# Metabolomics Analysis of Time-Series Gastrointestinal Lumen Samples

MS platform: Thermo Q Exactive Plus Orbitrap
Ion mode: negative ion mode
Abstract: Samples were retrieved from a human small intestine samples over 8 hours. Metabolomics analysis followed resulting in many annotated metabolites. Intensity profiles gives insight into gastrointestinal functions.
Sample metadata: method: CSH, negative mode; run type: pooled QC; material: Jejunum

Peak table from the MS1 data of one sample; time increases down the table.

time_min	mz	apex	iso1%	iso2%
0.03	116.927	7.5e5	-	-
0.03	213.021	1.2e5	-	-
0.07	114.934	3.8e5	-	-
0.07	220.955	1.1e5	-	-
0.10	116.933	2.4e5	-	-
0.10	212.054	3.1e5	-	-
0.10	212.048	1.4e5	-	-
0.11	220.019	1.0e5	-	-
0.12	114.934	4.0e5	-	-
0.12	135.034	1.8e5	-	-
0.13	211.226	1.6e5	-	-
0.13	212.925	2.2e5	-	-
0.13	213.018	1.2e5	-	-
0.15	114.934	4.4e5	-	-
0.15	137.026	2.3e5	-	-
0.15	146.023	1.1e5	-	-
0.16	212.133	8.2e5	-	-
0.16	246.980	1.2e5	-	-
0.17	234.870	9.5e4	-	-
0.19	325.183	1.3e5	-	-
0.21	311.167	1.5e5	-	-
0.21	202.986	1.4e5	-	-
0.21	238.869	1.3e5	-	-
0.21	279.231	1.1e5	-	-
0.22	238.910	1.3e5	-	-
0.24	114.934	7.5e5	-	-
0.24	287.910	1.4e5	-	-
0.24	418.911	1.1e5	-	-
0.24	364.887	9.2e4	-	-
0.25	212.099	1.7e5	-	-
0.26	137.026	2.3e5	-	-
0.26	212.926	3.2e5	-	-
0.26	211.226	2.0e5	-	-
0.28	114.935	7.7e5	-	-
0.28	123.970	1.2e5	-	-
0.29	212.126	5.8e5	-	-
0.29	137.026	2.5e5	-	-
0.29	158.869	1.8e5	-	-
0.30	213.019	1.2e5	-	-
0.31	160.867	1.2e5	-	-
0.31	246.980	1.2e5	-	-
0.32	114.934	7.6e5	-	-
0.32	212.096	2.1e5	-	-
0.32	147.945	1.6e5	-	-
0.32	352.927	9.3e4	-	-
0.34	212.133	9.1e5	-	-
0.34	433.042	1.9e5	-	-
0.34	201.024	1.1e5	-	-
0.34	510.251	2.6e5	-	-
0.34	211.226	1.8e5	-	-
0.34	259.009	1.7e5	-	-
0.34	220.955	1.1e5	-	-
0.35	255.629	4.8e5	-	-
0.35	263.627	4.1e5	-	-
0.35	369.239	3.0e5	-	-
0.36	132.866	5.2e5	-	-
0.36	512.267	2.8e5	-	-
0.36	167.835	2.0e5	-	-
0.36	429.048	9.5e5	-	-
0.36	123.900	8.9e5	-	-
0.36	447.058	8.5e5	-	-
0.36	160.840	7.5e5	-	-
0.36	134.893	7.3e5	-	-
0.36	155.008	7.0e5	-	-
0.36	162.837	6.3e5	-	-
0.36	241.118	5.2e5	-	-
0.36	395.096	4.8e5	-	-
0.36	125.898	4.4e5	-	-
0.36	433.112	3.6e5	-	-
0.36	176.039	3.3e5	-	-
0.36	134.863	3.0e5	-	-
0.36	333.027	2.6e5	-	-
0.36	230.102	2.6e5	-	-
0.36	359.076	2.3e5	-	-
0.36	244.129	2.3e5	-	-
0.36	202.071	2.2e5	-	-
0.36	399.073	2.1e5	-	-
0.36	199.060	1.9e5	-	-
0.36	251.055	1.7e5	-	-
0.37	270.990	6.0e5	-	-
0.37	233.011	5.5e5	-	-
0.37	369.027	4.4e5	-	-
0.37	317.032	4.2e5	-	-
0.37	153.018	4.2e5	-	-
0.37	117.018	3.7e5	-	-
0.37	161.007	3.1e5	-	-
0.37	182.044	2.8e5	-	-
0.37	217.118	2.6e5	-	-
0.37	195.028	2.1e5	-	-
0.37	181.049	2.0e5	-	-
0.37	157.049	1.7e5	-	-
0.37	151.038	1.5e5	-	-
0.38	283.027	9.9e5	-	-
0.38	242.995	8.0e5	-	-
0.38	246.990	7.9e5	-	-
0.38	187.005	5.6e5	-	-
0.38	173.080	5.1e5	-	-
0.38	364.995	3.8e5	-	-
0.38	339.016	3.3e5	-	-
0.38	212.055	3.2e5	-	-
0.38	137.034	3.0e5	-	-
0.38	172.096	2.6e5	-	-
0.38	133.049	2.4e5	-	-
0.38	145.049	2.4e5	-	-
0.38	304.211	2.1e5	-	-
0.38	275.112	1.7e5	-	-
0.38	213.133	1.3e5	-	-
0.39	352.084	1.0e6	-	-
0.39	929.607	9.3e5	-	-
0.39	913.613	9.2e5	56	-
0.39	116.075	8.5e5	-	-
0.39	423.001	6.2e5	-	-
0.39	243.170	5.2e5	-	-
0.39	116.077	4.3e5	-	-
0.39	200.127	4.0e5	-	-
0.39	897.618	3.9e5	-	-
0.39	229.154	3.9e5	-	-
0.39	263.016	3.7e5	-	-
0.39	287.022	3.7e5	-	-
0.39	128.570	3.6e5	-	-
0.39	261.123	3.4e5	-	-
0.39	159.065	3.3e5	-	-
0.39	173.116	3.3e5	-	-
0.39	413.162	3.2e5	-	-
0.39	159.101	3.0e5	-	-
0.39	213.123	2.9e5	-	-
0.39	245.149	2.8e5	-	-
0.39	211.096	2.8e5	-	-
0.39	295.027	2.3e5	-	-
0.39	171.137	1.7e5	-	-
0.39	129.054	1.2e5	-	-
0.39	261.133	9.9e4	-	-
0.39	556.328	7.8e5	28	-
0.39	124.572	5.7e5	-	-
0.39	116.933	5.5e5	-	-
0.39	212.092	3.3e5	-	-
0.39	124.574	3.0e5	-	-
0.40	114.934	9.5e5	-	-
0.40	239.076	9.3e5	-	-
0.40	563.180	9.0e5	-	-
0.40	387.112	8.1e5	-	-
0.40	311.167	7.8e5	-	-
0.40	567.169	7.7e5	-	-
0.40	481.242	6.2e5	-	-
0.40	477.102	6.2e5	-	-
0.40	253.092	6.1e5	-	-
0.40	205.051	6.1e5	-	-
0.40	243.061	5.9e5	-	-
0.40	539.136	5.2e5	-	-
0.40	352.102	4.6e5	-	-
0.40	213.015	4.4e5	-	-
0.40	221.065	4.1e5	-	-
0.40	623.160	3.8e5	-	-
0.40	323.097	3.7e5	-	-
0.40	227.139	3.7e5	-	-
0.40	139.005	3.5e5	-	-
0.40	277.072	3.4e5	-	-
0.40	379.102	3.2e5	-	-
0.40	135.034	3.1e5	-	-
0.40	263.076	3.0e5	-	-
0.40	293.086	2.6e5	-	-
0.40	355.102	1.2e5	-	-
0.40	381.082	1.0e5	-	-
0.41	237.060	9.4e5	-	-
0.41	119.033	9.1e5	-	-
0.41	307.081	8.9e5	-	-
0.41	361.093	7.2e5	-	-
0.41	131.033	6.6e5	-	-
0.41	209.021	6.2e5	-	-
0.41	289.070	5.0e5	-	-
0.41	311.076	5.0e5	-	-
0.41	469.112	4.9e5	-	-
0.41	149.044	4.7e5	-	-
0.41	305.050	4.5e5	-	-
0.41	151.024	3.9e5	-	-
0.41	142.997	3.7e5	-	-
0.41	163.059	3.7e5	-	-
0.41	241.081	3.6e5	-	-
0.41	188.099	3.5e5	-	-
0.41	223.081	3.3e5	-	-
0.41	197.066	2.8e5	-	-
0.41	497.107	2.1e5	-	-
0.42	219.050	9.3e5	-	-
0.42	214.143	9.0e5	-	-
0.42	165.040	8.4e5	-	-
0.42	177.039	8.2e5	-	-
0.42	147.028	8.1e5	-	-
0.42	157.085	8.0e5	-	-
0.42	203.081	7.5e5	-	-
0.42	116.070	7.5e5	-	-
0.42	279.088	7.2e5	-	-
0.42	164.034	5.1e5	-	-
0.42	225.060	4.9e5	-	-
0.42	234.974	4.6e5	-	-
0.42	350.086	4.6e5	-	-
0.42	312.165	4.5e5	-	-
0.42	309.060	3.7e5	-	-
0.42	195.086	3.6e5	-	-
0.42	299.103	3.2e5	-	-
0.42	319.081	3.1e5	-	-
0.42	201.112	2.9e5	-	-
0.42	165.074	2.8e5	-	-
0.42	323.076	2.8e5	-	-
0.42	337.055	2.6e5	-	-
0.42	125.023	2.5e5	-	-
0.42	483.129	2.3e5	-	-
0.42	125.095	1.9e5	-	-
0.42	253.070	1.9e5	-	-
0.42	147.043	1.8e5	-	-
0.42	228.159	9.7e5	-	-
0.42	349.091	8.5e5	-	-
0.42	173.007	3.1e5	-	-
0.42	397.076	2.9e5	-	-
0.43	287.055	7.4e5	-	-
0.43	348.071	2.0e5	-	-
0.43	333.060	1.9e5	-	-
0.44	156.989	9.3e5	-	-
0.44	175.023	4.3e5	-	-
0.44	596.285	4.2e5	-	-
0.44	415.101	2.2e5	-	-
0.44	331.139	1.1e5	-	-
0.44	190.997	1.1e5	-	-
0.44	467.097	9.9e4	-	-
0.45	205.043	7.5e5	-	-
0.45	496.272	7.4e5	-	-
0.45	628.367	7.2e5	41	-
0.45	285.180	5.9e5	-	-
0.45	225.159	4.9e5	-	-
0.45	240.134	4.1e5	-	-
0.45	305.159	2.7e5	-	-
0.45	244.063	2.6e5	-	-
0.45	279.159	2.4e5	-	-
0.45	329.232	7.5e5	-	-
0.45	913.612	5.3e5	-	-
0.45	914.615	5.2e5	-	-
0.45	317.065	4.3e5	-	-
0.45	121.028	3.0e5	-	-
0.45	211.096	2.9e5	-	-
0.46	612.310	9.5e5	-	-
0.46	211.132	6.5e5	-	-
0.46	124.574	6.0e5	-	-
0.46	512.303	5.1e5	-	-
0.46	124.822	4.1e5	-	-
0.46	146.023	3.6e5	-	-
0.46	546.281	3.3e5	-	-
0.46	304.213	3.1e5	-	-
0.46	309.169	2.5e5	-	-
0.47	465.320	8.7e5	41	-
0.47	919.599	6.6e5	-	-
0.47	694.313	1.6e5	-	-
0.47	184.042	1.5e5	-	-
0.47	166.031	1.2e5	-	-
0.48	144.044	6.1e5	-	-
0.48	377.271	5.7e5	-	-
0.48	267.065	4.8e5	-	-
0.48	509.310	3.7e5	-	-
0.48	358.149	2.7e5	-	-
0.48	293.174	7.7e5	-	-
0.48	213.148	2.8e5	-	-
0.48	299.005	1.7e5	-	-
0.49	138.018	4.1e5	-	-
0.49	285.039	3.7e5	-	-
0.49	327.086	2.8e5	-	-
0.49	291.006	2.4e5	-	-
0.49	311.055	2.4e5	-	-
0.49	209.003	2.1e5	-	-
0.49	289.070	1.5e5	-	-
0.49	137.023	1.5e5	-	-
0.49	350.086	1.5e5	-	-
0.49	352.102	1.3e5	-	-
0.49	285.169	1.2e5	-	-
0.50	215.031	8.7e5	-	-
0.50	480.276	1.7e5	-	-
0.50	141.047	1.6e5	-	-
0.50	373.008	1.4e5	-	-
0.50	469.027	1.4e5	-	-
0.50	176.034	1.4e5	-	-
0.50	309.060	1.1e5	-	-
0.51	551.302	7.8e5	35	-
0.51	407.278	6.5e5	-	-
0.51	513.287	2.7e5	-	-
0.51	224.164	1.9e5	-	-
0.51	341.086	1.1e5	-	-
0.51	273.075	1.4e5	-	-
0.52	313.118	8.0e5	20	-
0.52	212.055	3.4e5	-	-
0.52	155.106	3.0e5	-	-
0.52	167.060	2.2e5	-	-
0.52	345.014	1.0e5	-	-
0.52	343.044	9.4e4	-	-
0.53	143.106	6.7e5	-	-
0.53	538.318	6.2e5	32	-
0.53	631.382	1.8e5	-	-
0.53	152.034	1.3e5	-	-
0.54	191.054	6.3e5	7	-
0.54	329.084	5.9e5	-	-
0.54	494.292	3.8e5	-	-
0.54	449.252	2.3e5	-	-
0.55	249.148	4.1e5	-	-
0.55	217.047	1.9e5	-	-
0.55	375.240	1.4e5	-	-
0.56	142.997	1.1e5	-	-
0.57	313.237	5.2e5	17	-
0.57	143.049	4.3e5	-	-
0.57	541.318	1.9e5	-	-
0.57	212.048	1.7e5	-	-
0.57	169.122	5.3e5	-	-
0.57	275.164	2.3e5	-	-
0.57	335.221	2.1e5	-	-
0.57	154.060	1.0e5	-	-
0.58	212.125	2.6e5	-	-
0.59	558.318	2.7e5	-	-
0.59	381.226	1.7e5	-	-
0.59	497.292	9.7e4	-	-
0.59	445.185	4.2e5	33	-
0.59	359.182	2.2e5	-	-
0.59	421.140	1.9e5	-	-
0.59	175.951	1.7e5	-	-
0.59	211.226	1.6e5	-	-
0.59	241.179	1.4e5	-	-
0.60	176.948	5.7e5	-	-
0.60	307.157	2.1e5	-	-
0.60	304.209	1.0e5	-	-
0.61	353.086	8.9e5	-	-
0.61	309.206	4.8e5	26	-
0.61	234.919	3.7e5	-	-
0.61	309.152	1.8e5	-	-
0.61	226.995	1.5e5	-	-
0.61	255.195	1.4e5	-	-
0.61	132.866	1.4e5	-	-
0.61	398.071	1.2e5	-	-
0.62	429.251	2.9e5	-	-
0.62	239.058	1.4e5	-	-
0.62	415.305	1.3e5	-	-
0.62	377.271	1.1e5	-	-
0.62	288.907	3.4e5	-	-
0.62	471.116	3.2e5	16	43
0.62	379.154	2.2e5	-	-
0.62	125.898	1.2e5	-	-
0.62	194.904	9.7e4	-	-
0.63	268.900	1.2e5	-	-
0.63	364.888	1.0e5	-	-
0.63	290.903	9.7e4	-	-
0.64	413.256	7.9e5	22	30
0.64	293.211	4.8e5	23	-
0.64	323.221	4.4e5	-	-
0.64	359.269	2.8e5	-	-
0.64	354.090	1.9e5	-	-
0.64	437.300	1.4e5	-	-
0.65	183.137	3.5e5	11	-
0.65	135.034	1.8e5	-	-
0.65	287.910	9.3e4	-	-
0.66	313.180	1.0e6	22	-
0.66	370.867	9.5e4	-	-
0.67	212.020	9.2e5	-	-
0.67	315.253	3.1e5	-	-
0.67	207.138	1.4e5	-	-
0.67	267.195	9.2e4	-	-
0.67	395.242	1.0e6	24	-
0.67	431.218	9.4e5	-	-
0.67	156.942	3.3e5	-	-
0.67	481.297	2.9e5	-	-
0.67	212.096	2.5e5	-	-
0.67	291.195	1.4e5	-	-
0.68	233.923	2.4e5	-	-
0.68	116.933	2.1e5	-	-
0.68	211.226	1.8e5	-	-
0.68	213.132	1.1e5	-	-
0.69	279.162	5.8e5	-	-
0.69	339.216	3.7e5	-	-
0.69	271.227	2.8e5	-	-
0.69	323.167	1.5e5	-	-
0.71	229.180	5.1e5	-	-
0.71	137.026	2.6e5	-	-
0.71	316.922	9.2e4	-	-
0.71	369.125	2.0e5	-	-
0.71	536.311	1.6e5	-	-
0.72	485.132	9.0e5	28	33
0.72	393.170	4.6e5	26	-
0.72	489.124	1.2e5	-	-
0.73	396.929	1.4e5	-	-
0.73	529.300	5.3e5	-	-
0.73	595.287	2.8e5	-	-
0.73	139.005	2.3e5	-	-
0.73	135.034	2.1e5	-	-
0.74	535.307	4.8e5	-	-
0.74	212.100	1.7e5	-	-
0.74	358.149	1.6e5	-	-
0.75	353.199	7.7e5	-	-
0.75	229.180	7.6e5	-	-
0.75	197.153	6.0e5	-	-
0.75	212.058	5.5e5	-	-
0.75	521.328	3.4e5	-	-
0.75	311.221	2.9e5	-	-
0.75	242.984	1.1e5	-	-
0.76	499.147	6.8e5	-	-
0.76	317.211	6.2e5	-	-
0.76	185.153	5.7e5	-	-
0.76	428.871	4.9e5	-	-
0.76	430.869	4.1e5	-	-
